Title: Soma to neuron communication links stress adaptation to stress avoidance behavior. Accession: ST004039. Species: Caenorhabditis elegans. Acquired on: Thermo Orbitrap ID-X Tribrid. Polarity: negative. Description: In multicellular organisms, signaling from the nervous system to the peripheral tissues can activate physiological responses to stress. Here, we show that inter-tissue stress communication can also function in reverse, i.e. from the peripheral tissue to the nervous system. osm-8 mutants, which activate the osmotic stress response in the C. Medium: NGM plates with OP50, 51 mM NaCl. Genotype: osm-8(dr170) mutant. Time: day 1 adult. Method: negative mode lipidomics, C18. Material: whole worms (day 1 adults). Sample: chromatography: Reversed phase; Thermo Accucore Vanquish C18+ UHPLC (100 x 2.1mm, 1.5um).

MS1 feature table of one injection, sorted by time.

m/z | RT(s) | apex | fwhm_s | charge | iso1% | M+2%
461.3117 | 208 | 6.0e4 | 23 | - | - | -
716.4135 | 208 | 5.8e4 | 14 | - | - | -
453.3218 | 208 | 5.6e4 | 20 | - | - | -
421.2440 | 208 | 5.4e4 | 21 | - | - | -
555.3901 | 208 | 5.3e4 | 32 | - | - | -
664.3827 | 209 | 2.1e5 | 17 | - | - | -
561.3298 | 209 | 1.3e5 | 11 | - | - | -
774.4553 | 209 | 1.3e5 | 9 | - | - | -
325.2383 | 209 | 1.2e5 | 32 | - | - | -
285.2434 | 209 | 1.1e5 | 27 | - | - | -
724.4403 | 209 | 8.9e4 | 17 | - | - | -
545.2966 | 209 | 6.3e4 | 44 | - | - | -
401.2905 | 209 | 5.9e4 | 9 | - | - | -
426.3303 | 209 | 5.3e4 | 46 | - | - | -
331.2124 | 209 | 4.2e4 | 15 | - | - | -
513.1286 | 211 | 1.7e5 | 14 | - | - | -
319.2277 | 211 | 1.5e5 | 8 | - | - | -
341.2330 | 211 | 1.4e5 | 62 | - | - | -
369.2643 | 211 | 1.0e5 | 55 | - | - | -
439.3425 | 211 | 9.1e4 | 49 | - | - | -
397.2956 | 211 | 8.6e4 | 56 | - | - | -
575.0930 | 211 | 8.4e4 | 11 | - | - | -
632.3565 | 211 | 7.8e4 | 20 | - | - | -
403.2698 | 211 | 6.8e4 | 41 | - | - | -
575.3071 | 211 | 6.4e4 | 26 | - | - | -
405.2490 | 211 | 3.9e4 | 23 | - | - | -
313.2384 | 213 | 2.4e5 | 24 | 1 | 27 | -
383.2800 | 213 | 1.8e5 | 30 | - | - | -
385.2956 | 213 | 1.2e5 | 35 | - | - | -
256.1998 | 213 | 9.2e4 | 27 | - | - | -
277.1808 | 213 | 7.8e4 | 44 | - | - | -
441.2853 | 213 | 7.2e4 | 62 | - | - | -
545.2601 | 213 | 6.6e4 | 75 | - | - | -
355.2850 | 214 | 1.9e5 | 37 | - | - | -
427.3426 | 214 | 1.4e5 | 30 | - | - | -
411.3113 | 214 | 1.4e5 | 34 | - | - | -
576.3304 | 214 | 1.4e5 | 9 | - | - | -
487.2182 | 214 | 6.8e4 | 120 | - | - | -
310.2023 | 214 | 6.0e4 | 14 | - | - | -
670.3724 | 214 | 5.9e4 | 6 | - | - | -
383.2072 | 214 | 5.8e4 | 87 | - | - | -
942.5332 | 214 | 5.6e4 | 21 | - | - | -
589.3227 | 214 | 5.6e4 | 32 | - | - | -
513.3428 | 214 | 5.4e4 | 21 | - | - | -
541.3743 | 214 | 5.4e4 | 41 | - | - | -
706.4299 | 216 | 2.3e5 | 11 | 1 | 48 | -
397.3320 | 216 | 2.1e5 | 41 | 1 | 27 | -
487.3273 | 216 | 2.0e5 | 8 | - | - | -
660.3878 | 216 | 1.7e5 | 9 | - | - | -
361.1325 | 216 | 1.6e5 | 11 | - | - | -
469.3532 | 216 | 1.2e5 | 35 | - | - | -
722.4244 | 216 | 1.1e5 | 12 | - | - | -
372.2753 | 216 | 1.1e5 | 8 | - | - | -
423.3477 | 216 | 1.0e5 | 26 | - | - | -
960.5438 | 216 | 8.9e4 | 30 | 1 | 66 | -
399.2749 | 216 | 8.3e4 | 82 | - | - | -
641.4630 | 216 | 7.2e4 | 21 | - | - | -
840.4663 | 216 | 6.2e4 | 12 | - | - | -
396.3197 | 216 | 6.0e4 | 15 | - | - | -
285.2070 | 217 | 2.6e5 | 37 | - | - | -
298.2467 | 217 | 2.3e5 | 96 | - | - | -
550.3147 | 217 | 1.9e5 | 6 | - | - | -
283.2278 | 217 | 1.6e5 | 38 | - | - | -
437.2906 | 217 | 1.6e5 | 18 | - | - | -
367.2851 | 217 | 1.5e5 | 43 | - | - | -
453.3583 | 217 | 1.4e5 | 38 | - | - | -
530.1974 | 217 | 1.3e5 | 6 | - | - | -
509.3847 | 217 | 1.2e5 | 29 | - | - | -
339.2537 | 217 | 1.1e5 | 37 | - | - | -
567.4265 | 217 | 1.1e5 | 43 | - | - | -
595.4578 | 217 | 1.1e5 | 17 | - | - | -
511.3637 | 217 | 8.8e4 | 40 | - | - | -
495.3688 | 217 | 8.8e4 | 20 | - | - | -
327.2905 | 217 | 8.3e4 | 11 | - | - | -
623.4530 | 217 | 8.2e4 | 20 | - | - | -
666.3985 | 217 | 8.1e4 | 18 | - | - | -
513.3795 | 217 | 8.1e4 | 41 | - | - | -
493.3895 | 217 | 7.8e4 | 46 | - | - | -
443.3012 | 217 | 7.6e4 | 44 | - | - | -
455.3011 | 217 | 7.3e4 | 37 | - | - | -
527.3951 | 217 | 7.3e4 | 32 | - | - | -
499.3637 | 217 | 7.0e4 | 52 | - | - | -
415.2698 | 217 | 6.7e4 | 55 | - | - | -
471.2959 | 217 | 5.6e4 | 34 | - | - | -
439.3060 | 217 | 5.4e4 | 24 | - | - | -
334.1587 | 217 | 4.8e4 | 18 | - | - | -
543.2808 | 217 | 4.7e4 | 12 | - | - | -
529.3381 | 217 | 4.6e4 | 15 | - | - | -
602.3462 | 219 | 2.1e5 | 6 | - | - | -
467.3739 | 219 | 2.0e5 | 40 | 1 | 42 | -
413.3269 | 219 | 2.0e5 | 26 | - | - | -
409.3320 | 219 | 2.0e5 | 27 | 1 | 27 | -
325.2747 | 219 | 1.8e5 | 46 | - | - | -
311.2590 | 219 | 1.7e5 | 37 | - | - | -
425.3269 | 219 | 1.7e5 | 49 | - | - | -
439.3790 | 219 | 1.6e5 | 37 | - | - | -
652.3829 | 219 | 1.6e5 | 12 | - | - | -
371.2800 | 219 | 1.5e5 | 24 | - | - | -
511.4002 | 219 | 1.3e5 | 40 | - | - | -
495.4053 | 219 | 1.3e5 | 43 | - | - | -
396.2175 | 219 | 1.2e5 | 8 | - | - | -
455.3376 | 219 | 1.1e5 | 49 | - | - | -
441.3219 | 219 | 1.0e5 | 46 | - | - | -
541.4108 | 219 | 9.9e4 | 29 | - | - | -
523.4001 | 219 | 9.7e4 | 29 | - | - | -
441.3582 | 219 | 9.1e4 | 35 | - | - | -
581.4421 | 219 | 8.8e4 | 32 | - | - | -
525.3795 | 219 | 8.7e4 | 26 | - | - | -
381.3008 | 219 | 8.7e4 | 52 | - | - | -
451.3426 | 219 | 8.2e4 | 34 | - | - | -
341.3058 | 219 | 8.2e4 | 44 | - | - | -
387.2749 | 219 | 8.0e4 | 58 | - | - | -
409.2955 | 219 | 7.9e4 | 29 | - | - | -
481.3530 | 219 | 7.1e4 | 34 | - | - | -
926.5388 | 219 | 7.0e4 | 49 | - | - | -
473.2025 | 219 | 6.2e4 | 79 | - | - | -
627.4840 | 219 | 5.6e4 | 12 | - | - | -
527.3587 | 219 | 5.3e4 | 18 | - | - | -
384.3198 | 219 | 4.9e4 | 8 | - | - | -
290.1325 | 219 | 4.6e4 | 12 | - | - | -
455.3739 | 220 | 1.8e5 | 35 | - | - | -
730.4295 | 220 | 1.5e5 | 15 | 1 | 46 | -
395.3164 | 220 | 1.5e5 | 38 | - | - | -
437.3633 | 220 | 1.3e5 | 44 | - | - | -
483.3688 | 220 | 1.3e5 | 34 | - | - | -
525.4158 | 220 | 1.2e5 | 41 | - | - | -
282.2438 | 220 | 9.5e4 | 6 | - | - | -
583.4213 | 220 | 7.7e4 | 38 | - | - | -
618.3409 | 220 | 7.4e4 | 21 | - | - | -
583.4579 | 220 | 7.1e4 | 50 | - | - | -
470.3931 | 220 | 5.5e4 | 30 | - | - | -
413.3634 | 220 | 4.6e4 | 17 | - | - | -
413.2906 | 222 | 2.4e5 | 14 | 1 | 28 | -
564.3442 | 222 | 2.3e5 | 8 | - | - | -
388.3066 | 222 | 9.5e4 | 8 | - | - | -
569.4422 | 222 | 9.4e4 | 34 | - | - | -
399.3113 | 222 | 8.6e4 | 44 | - | - | -
539.3952 | 222 | 8.1e4 | 44 | - | - | -
620.3566 | 222 | 7.6e4 | 21 | - | - | -
609.4733 | 222 | 7.1e4 | 67 | - | - | -
467.3376 | 222 | 6.5e4 | 50 | - | - | -
564.3306 | 222 | 6.4e4 | 11 | - | - | -
732.4445 | 222 | 6.0e4 | 11 | - | - | -
646.3727 | 222 | 5.8e4 | 8 | - | - | -
471.3326 | 222 | 5.8e4 | 55 | - | - | -
507.4053 | 222 | 5.1e4 | 12 | - | - | -
846.4759 | 222 | 5.0e4 | 24 | - | - | -
405.2221 | 223 | 2.5e5 | 8 | 1 | 25 | -
738.4558 | 223 | 1.8e5 | 9 | 1 | 48 | -
604.3614 | 223 | 1.5e5 | 6 | - | - | -
471.3688 | 223 | 7.5e4 | 29 | - | - | -
606.3412 | 223 | 5.2e4 | 12 | - | - | -
517.3380 | 225 | 2.2e5 | 6 | - | - | -
739.0188 | 225 | 1.9e5 | 6 | - | - | -
744.4453 | 225 | 1.8e5 | 14 | - | - | -
469.3896 | 225 | 1.4e5 | 43 | - | - | -
481.3896 | 225 | 1.3e5 | 14 | - | - | -
353.2694 | 225 | 1.3e5 | 37 | - | - | -
357.2644 | 225 | 1.2e5 | 24 | - | - | -
944.5487 | 225 | 9.5e4 | 41 | - | - | -
551.4315 | 225 | 9.3e4 | 29 | - | - | -
299.0264 | 225 | 8.9e4 | 8 | - | - | -
681.2962 | 225 | 8.2e4 | 6 | - | - | -
553.4108 | 225 | 7.8e4 | 44 | - | - | -
433.1716 | 225 | 7.8e4 | 14 | - | - | -
830.4818 | 225 | 7.7e4 | 14 | - | - | -
597.4371 | 225 | 7.5e4 | 38 | - | - | -
816.4654 | 225 | 6.6e4 | 15 | - | - | -
497.3481 | 225 | 6.6e4 | 40 | - | - | -
465.3583 | 225 | 5.5e4 | 12 | - | - | -
425.2906 | 225 | 5.4e4 | 11 | - | - | -
545.2965 | 225 | 5.3e4 | 37 | - | - | -
499.3273 | 225 | 5.1e4 | 26 | - | - | -
655.4789 | 225 | 5.0e4 | 14 | - | - | -
828.4667 | 225 | 4.7e4 | 20 | - | - | -
441.2491 | 225 | 4.6e4 | 18 | - | - | -
470.3567 | 225 | 4.5e4 | 8 | - | - | -
464.3146 | 226 | 2.3e5 | 6 | - | - | -
359.2199 | 226 | 1.8e5 | 6 | - | - | -
383.3164 | 226 | 1.5e5 | 26 | - | - | -
425.3634 | 226 | 1.4e5 | 35 | - | - | -
680.4140 | 226 | 1.4e5 | 6 | - | - | -
497.3845 | 226 | 1.3e5 | 41 | - | - | -
481.4259 | 226 | 1.1e5 | 47 | - | - | -
974.5595 | 226 | 7.2e4 | 18 | - | - | -
457.3168 | 226 | 6.9e4 | 91 | - | - | -
483.3324 | 226 | 6.7e4 | 41 | - | - | -
625.4683 | 226 | 6.6e4 | 34 | - | - | -
513.4159 | 226 | 6.0e4 | 47 | - | - | -
456.3774 | 226 | 5.9e4 | 50 | - | - | -
513.3429 | 226 | 5.9e4 | 17 | - | - | -
744.4092 | 226 | 5.6e4 | 12 | - | - | -
888.5237 | 226 | 5.6e4 | 15 | - | - | -
585.4370 | 226 | 5.2e4 | 9 | - | - | -
870.5131 | 226 | 5.2e4 | 11 | - | - | -
676.3807 | 228 | 1.3e5 | 6 | - | - | -
590.3460 | 228 | 1.3e5 | 9 | - | - | -
423.2727 | 228 | 1.2e5 | 6 | - | - | -
616.3618 | 228 | 7.1e4 | 29 | - | - | -
527.4316 | 228 | 6.8e4 | 34 | - | - | -
628.3618 | 228 | 6.6e4 | 9 | - | - | -
786.4556 | 228 | 6.2e4 | 14 | - | - | -
379.3215 | 228 | 5.4e4 | 9 | - | - | -
756.4450 | 228 | 5.3e4 | 8 | - | - | -
323.2591 | 228 | 4.6e4 | 9 | - | - | -
457.3532 | 228 | 4.0e4 | 8 | - | - | -
264.1604 | 229 | 1.5e5 | 11 | - | - | -
485.3845 | 229 | 7.7e4 | 44 | - | - | -
611.4524 | 229 | 6.0e4 | 37 | - | - | -
288.9980 | 229 | 5.6e4 | 76 | - | - | -
414.3586 | 231 | 1.7e5 | 11 | - | - | -
555.4266 | 231 | 7.5e4 | 49 | - | - | -
429.2855 | 231 | 4.3e4 | 37 | - | - | -
353.1966 | 231 | 3.9e4 | 26 | - | - | -
575.3463 | 232 | 2.5e5 | 8 | - | - | -
427.3062 | 232 | 1.8e5 | 12 | - | - | -
539.4316 | 232 | 1.2e5 | 61 | - | - | -
553.4473 | 232 | 9.6e4 | 47 | - | - | -
592.3620 | 232 | 9.5e4 | 11 | - | - | -
788.4713 | 232 | 9.5e4 | 11 | - | - | -
483.4052 | 232 | 8.4e4 | 44 | - | - | -
746.4609 | 232 | 7.6e4 | 12 | - | - | -
914.5387 | 232 | 4.9e4 | 17 | - | - | -
314.0098 | 232 | 4.0e4 | 27 | - | - | -
718.4294 | 234 | 1.3e5 | 15 | 1 | 42 | -
337.2748 | 234 | 4.7e4 | 24 | - | - | -
577.2865 | 234 | 4.4e4 | 15 | - | - | -
353.3058 | 235 | 1.9e5 | 41 | - | - | -
501.1286 | 235 | 7.9e4 | 24 | - | - | -
465.3947 | 235 | 7.6e4 | 40 | - | - | -
535.4365 | 235 | 6.9e4 | 35 | - | - | -
445.2959 | 235 | 6.3e4 | 6 | - | - | -
706.4291 | 235 | 6.2e4 | 6 | - | - | -
439.1823 | 235 | 5.8e4 | 8 | - | - | -
376.1691 | 235 | 5.7e4 | 17 | - | - | -
310.2023 | 235 | 5.4e4 | 35 | - | - | -
898.5429 | 235 | 4.0e4 | 9 | - | - | -
667.5150 | 235 | 3.9e4 | 15 | - | - | -
439.3062 | 237 | 1.6e5 | 14 | - | - | -
634.3724 | 237 | 1.4e5 | 8 | - | - | -
451.3790 | 237 | 1.4e5 | 55 | 1 | 39 | -
527.3588 | 237 | 8.1e4 | 8 | - | - | -
565.4471 | 237 | 7.1e4 | 47 | - | - | -
623.4890 | 237 | 6.7e4 | 53 | - | - | -
860.4915 | 237 | 6.2e4 | 33 | - | - | -
858.4762 | 237 | 6.1e4 | 44 | - | - | -
840.4658 | 237 | 5.0e4 | 14 | - | - | -
824.4715 | 237 | 4.6e4 | 15 | - | - | -
946.5635 | 237 | 4.3e4 | 9 | - | - | -
313.0784 | 238 | 1.8e5 | 9 | - | - | -
886.5442 | 238 | 6.3e4 | 38 | - | - | -
591.3022 | 238 | 5.7e4 | 23 | - | - | -
814.4872 | 238 | 5.5e4 | 24 | - | - | -
770.4603 | 238 | 5.5e4 | 23 | - | - | -
390.1848 | 238 | 5.1e4 | 21 | - | - | -
427.2698 | 238 | 4.6e4 | 20 | - | - | -
563.2707 | 238 | 4.0e4 | 12 | - | - | -
463.3274 | 240 | 1.6e5 | 8 | - | - | -
491.3376 | 240 | 1.2e5 | 6 | - | - | -
674.4033 | 240 | 8.5e4 | 11 | - | - | -
567.4630 | 240 | 7.5e4 | 56 | - | - | -
469.3168 | 240 | 6.3e4 | 44 | - | - | -
297.0470 | 240 | 4.9e4 | 6 | - | - | -
721.4493 | 240 | 4.6e4 | 8 | - | - | -
522.3197 | 241 | 2.2e5 | 6 | - | - | -
680.4136 | 241 | 1.1e5 | 11 | - | - | -
367.3215 | 241 | 1.1e5 | 49 | - | - | -
427.1970 | 241 | 6.1e4 | 62 | - | - | -
639.4838 | 241 | 5.7e4 | 46 | - | - | -
630.3774 | 241 | 5.6e4 | 11 | - | - | -
529.2651 | 241 | 5.6e4 | 59 | - | - | -
772.4761 | 241 | 4.9e4 | 18 | - | - | -
566.3463 | 243 | 1.7e5 | 6 | - | - | -
395.3527 | 243 | 1.3e5 | 61 | - | - | -
608.3929 | 243 | 1.3e5 | 8 | - | - | -
437.2389 | 243 | 4.9e4 | 15 | - | - | -
305.0230 | 243 | 4.3e4 | 24 | - | - | -
666.3985 | 245 | 2.2e5 | 8 | - | - | -
402.3221 | 245 | 1.3e5 | 6 | - | - | -
928.5546 | 245 | 1.1e5 | 56 | 1 | 74 | -
359.1532 | 245 | 1.0e5 | 11 | - | - | -
581.4785 | 245 | 5.6e4 | 40 | - | - | -
913.5627 | 245 | 5.2e4 | 15 | - | - | -
455.3012 | 245 | 5.1e4 | 29 | - | - | -
309.2798 | 245 | 5.0e4 | 47 | - | - | -
555.4627 | 245 | 4.9e4 | 37 | - | - | -
471.2961 | 245 | 4.7e4 | 12 | - | - | -
357.2643 | 245 | 4.7e4 | 6 | - | - | -
802.4868 | 245 | 4.3e4 | 12 | - | - | -
440.3825 | 245 | 4.0e4 | 21 | - | - | -
800.4713 | 245 | 3.7e4 | 20 | - | - | -
291.2329 | 246 | 2.2e5 | 8 | - | - | -
429.3218 | 246 | 1.6e5 | 9 | - | - | -
910.5438 | 246 | 1.2e5 | 26 | 1 | 50 | -
477.3218 | 246 | 9.6e4 | 6 | - | - | -
541.3746 | 246 | 9.1e4 | 8 | - | - | -
828.5024 | 246 | 7.7e4 | 61 | - | - | -
872.5284 | 246 | 7.2e4 | 32 | - | - | -
593.4785 | 246 | 6.1e4 | 40 | - | - | -
537.4523 | 246 | 5.6e4 | 64 | - | - | -
495.1724 | 246 | 5.2e4 | 6 | - | - | -
902.5387 | 246 | 5.1e4 | 34 | - | - | -
487.2911 | 246 | 4.9e4 | 55 | - | - | -
459.2961 | 246 | 4.3e4 | 24 | - | - | -
445.2803 | 246 | 3.9e4 | 11 | - | - | -
425.2906 | 246 | 3.9e4 | 49 | - | - | -
455.2282 | 246 | 3.9e4 | 12 | - | - | -
509.4209 | 248 | 1.9e5 | 58 | 1 | 31 | -
734.4608 | 248 | 1.2e5 | 12 | 1 | 37 | -
559.3506 | 248 | 9.9e4 | 11 | - | - | -
929.5022 | 248 | 9.3e4 | 8 | - | - | -
578.3461 | 248 | 8.5e4 | 14 | - | - | -
313.2747 | 248 | 8.2e4 | 62 | - | - | -
339.1811 | 248 | 6.3e4 | 44 | - | - | -
587.1475 | 248 | 5.2e4 | 12 | - | - | -
499.2546 | 248 | 5.0e4 | 12 | - | - | -
360.1743 | 248 | 4.7e4 | 24 | - | - | -
758.4609 | 249 | 1.1e5 | 14 | - | - | -
569.3694 | 249 | 9.8e4 | 11 | - | - | -
752.4711 | 249 | 8.9e4 | 8 | - | - | -
826.4870 | 249 | 7.6e4 | 53 | - | - | -
618.3773 | 249 | 7.2e4 | 15 | - | - | -
457.2958 | 249 | 6.9e4 | 8 | - | - | -
471.3690 | 249 | 4.2e4 | 14 | - | - | -
732.4452 | 249 | 3.9e4 | 9 | - | - | -
916.5323 | 251 | 9.5e4 | 14 | - | - | -
892.5333 | 251 | 5.1e4 | 23 | - | - | -
397.2592 | 251 | 4.8e4 | 15 | - | - | -
525.4522 | 251 | 4.4e4 | 38 | - | - | -
569.1369 | 252 | 1.1e5 | 26 | - | - | -
904.5543 | 252 | 8.0e4 | 24 | - | - | -
545.3694 | 252 | 7.6e4 | 21 | - | - | -
808.4763 | 252 | 6.1e4 | 17 | - | - | -
323.2205 | 252 | 5.6e4 | 12 | - | - | -
595.4944 | 252 | 4.3e4 | 17 | - | - | -
344.1793 | 252 | 4.1e4 | 12 | - | - | -
334.1588 | 254 | 6.1e4 | 59 | - | - | -
409.3684 | 255 | 8.6e4 | 52 | - | - | -
569.4420 | 255 | 5.3e4 | 11 | - | - | -
545.2602 | 255 | 4.9e4 | 50 | - | - | -
441.3583 | 255 | 4.6e4 | 20 | - | - | -
471.3325 | 255 | 4.6e4 | 18 | - | - | -
609.5095 | 255 | 4.5e4 | 32 | - | - | -
317.9767 | 255 | 4.5e4 | 18 | - | - | -
577.3229 | 255 | 4.1e4 | 21 | - | - | -
589.2864 | 255 | 4.1e4 | 37 | - | - | -
435.1869 | 255 | 4.0e4 | 17 | - | - | -
465.1983 | 257 | 1.8e5 | 8 | - | - | -
293.0701 | 257 | 1.4e5 | 6 | - | - | -
250.1448 | 257 | 5.4e4 | 27 | - | - | -
563.3070 | 257 | 4.1e4 | 11 | - | - | -
469.2289 | 257 | 4.0e4 | 18 | - | - | -
448.2268 | 257 | 4.0e4 | 32 | - | - | -
856.5338 | 257 | 3.9e4 | 17 | - | - | -
527.3586 | 257 | 3.7e4 | 12 | - | - | -
604.3619 | 258 | 1.7e5 | 9 | - | - | -
255.2406 | 258 | 7.7e4 | 32 | - | - | -
760.4764 | 258 | 5.8e4 | 12 | - | - | -
515.2495 | 258 | 5.6e4 | 46 | - | - | -
284.1220 | 258 | 4.0e4 | 38 | - | - | -
706.4296 | 260 | 1.0e5 | 14 | - | - | -
620.3563 | 260 | 7.7e4 | 20 | - | - | -
900.5598 | 260 | 5.6e4 | 14 | - | - | -
507.2810 | 260 | 5.3e4 | 32 | - | - | -
292.1919 | 260 | 4.4e4 | 14 | - | - | -
606.3778 | 261 | 1.3e5 | 6 | - | - | -
355.3215 | 261 | 1.1e5 | 56 | - | - | -
650.4038 | 261 | 8.3e4 | 6 | - | - | -
305.1241 | 261 | 5.8e4 | 64 | - | - | -
531.3537 | 261 | 5.0e4 | 8 | - | - | -
854.5178 | 261 | 4.5e4 | 17 | - | - | -
371.1343 | 261 | 4.3e4 | 32 | - | - | -
288.2924 | 261 | 4.2e4 | 29 | - | - | -
421.3439 | 263 | 2.5e5 | 8 | - | - | -
888.5595 | 263 | 6.0e4 | 29 | 1 | 67 | -
898.5441 | 263 | 5.2e4 | 17 | - | - | -
914.5388 | 263 | 4.8e4 | 14 | - | - | -
434.2111 | 263 | 4.5e4 | 49 | - | - | -
474.2859 | 263 | 4.0e4 | 12 | - | - | -
479.4103 | 264 | 7.9e4 | 72 | - | - | -
563.2352 | 264 | 6.4e4 | 8 | - | - | -
529.3016 | 264 | 3.7e4 | 21 | - | - | -
494.3250 | 266 | 2.3e5 | 8 | - | - | -
584.2203 | 266 | 1.4e5 | 9 | - | - | -
521.2245 | 266 | 6.1e4 | 8 | - | - | -
561.2915 | 266 | 5.8e4 | 58 | - | - | -
844.5336 | 266 | 4.4e4 | 23 | - | - | -
473.2025 | 266 | 4.3e4 | 27 | - | - | -
459.2422 | 267 | 8.7e4 | 8 | - | - | -
513.3429 | 267 | 6.9e4 | 18 | - | - | -
784.4762 | 267 | 6.5e4 | 47 | - | - | -
635.2178 | 267 | 6.2e4 | 8 | - | - | -
509.2603 | 267 | 6.0e4 | 65 | - | - | -
437.2389 | 267 | 5.8e4 | 37 | - | - | -
932.5850 | 267 | 5.1e4 | 12 | - | - | -
415.2698 | 267 | 4.9e4 | 20 | - | - | -
549.2553 | 267 | 4.8e4 | 12 | - | - | -
559.3120 | 267 | 4.7e4 | 27 | - | - | -
557.3693 | 267 | 4.0e4 | 17 | - | - | -
786.4919 | 269 | 5.7e4 | 26 | - | - | -
